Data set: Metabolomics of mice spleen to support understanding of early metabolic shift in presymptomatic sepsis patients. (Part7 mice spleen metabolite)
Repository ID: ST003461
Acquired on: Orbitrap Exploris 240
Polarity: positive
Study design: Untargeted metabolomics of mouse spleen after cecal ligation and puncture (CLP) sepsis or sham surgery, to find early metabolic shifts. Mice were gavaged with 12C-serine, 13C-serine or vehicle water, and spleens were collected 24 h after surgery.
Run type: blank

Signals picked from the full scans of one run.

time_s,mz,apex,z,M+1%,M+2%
489,167.143,1.0e5,-,-,-
489,275.258,9.5e4,-,-,-
489,134.959,7.9e4,-,-,-
489,135.117,3.1e5,-,-,-
489,153.127,2.8e5,-,-,-
489,149.060,2.5e5,-,-,-
489,254.248,2.3e5,-,-,-
489,239.201,2.0e5,-,-,-
489,299.162,1.4e5,-,-,-
489,604.369,1.3e5,-,-,-
489,139.075,1.1e5,-,-,-
489,295.226,9.6e4,-,-,-
489,188.128,8.5e4,-,-,-
489,291.195,7.5e4,-,-,-
490,661.538,1.5e5,-,-,-
490,195.102,1.1e5,-,-,-
490,197.190,1.1e5,-,-,-
490,425.363,1.1e5,-,-,-
490,368.425,1.0e5,-,-,-
490,193.122,9.7e4,-,-,-
490,137.133,7.4e4,-,-,-
491,387.193,3.0e5,-,-,-
491,182.009,2.0e5,-,-,-
491,91.054,1.1e5,-,-,-
491,298.207,1.0e5,-,-,-
491,296.899,9.1e4,-,-,-
491,233.190,1.2e5,-,-,-
491,67.054,7.7e4,-,-,-
492,291.253,1.2e5,-,-,-
492,248.900,8.7e4,-,-,-
493,223.075,3.4e5,-,-,-
493,252.172,3.0e5,-,-,-
493,356.186,2.4e5,-,-,-
493,219.138,1.5e5,-,-,-
493,298.877,1.2e5,-,-,-
493,187.133,8.6e4,-,-,-
493,175.090,8.5e4,-,-,-
493,290.926,8.2e4,-,-,-
493,363.099,2.0e5,-,-,-
493,358.222,1.8e5,-,-,-
